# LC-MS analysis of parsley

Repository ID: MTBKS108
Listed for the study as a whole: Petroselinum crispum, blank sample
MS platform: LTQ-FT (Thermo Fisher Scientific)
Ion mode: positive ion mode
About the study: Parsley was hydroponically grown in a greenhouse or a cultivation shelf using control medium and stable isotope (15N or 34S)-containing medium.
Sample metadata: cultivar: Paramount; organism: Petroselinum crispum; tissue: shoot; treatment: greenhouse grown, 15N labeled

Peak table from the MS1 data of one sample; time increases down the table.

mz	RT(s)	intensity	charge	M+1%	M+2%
606.3520	6045	1.5e4	-	-	-
658.3998	6045	1.3e4	-	-	-
932.5468	6047	3.6e4	-	-	-
700.4455	6047	2.9e4	-	-	-
537.5350	6047	1.8e4	-	-	-
283.2056	6047	1.6e4	-	-	-
540.3005	6047	1.4e4	-	-	-
631.4034	6047	1.3e4	-	-	-
198.1853	6049	1.9e4	-	-	-
519.3432	6049	1.6e4	-	-	-
421.2013	6051	7.8e4	1	34	-
532.3256	6051	2.4e4	-	-	-
428.3377	6051	2.1e4	-	-	-
742.4931	6051	2.1e4	-	-	-
759.4116	6053	4.9e4	1	43	-
336.3238	6053	2.5e4	-	-	-
554.3518	6053	1.6e4	-	-	-
449.2695	6053	1.6e4	-	-	-
684.4602	6053	1.4e4	-	-	-
410.2393	6053	1.3e4	-	-	-
721.4516	6054	7.0e4	1	50	-
521.3302	6054	2.4e4	-	-	-
867.4822	6056	7.2e4	1	71	-
889.4744	6056	6.8e4	1	56	-
534.3433	6056	4.1e4	-	-	-
559.4017	6056	3.4e4	-	-	-
743.4331	6056	2.9e4	1	69	-
437.1961	6056	2.8e4	-	-	-
705.5265	6056	2.5e4	-	-	-
518.3468	6058	4.1e4	-	-	-
678.4232	6058	2.8e4	2	65	-
898.5342	6058	2.3e4	-	-	-
899.5509	6058	1.8e4	1	79	-
540.3067	6058	1.2e4	-	-	-
599.2812	6060	4.5e4	1	33	-
424.3066	6060	3.5e4	-	-	-
407.2793	6060	1.8e4	-	-	-
547.5989	6060	1.4e4	-	-	-
580.3285	6062	1.3e5	1	37	-
667.6009	6062	2.7e4	-	-	-
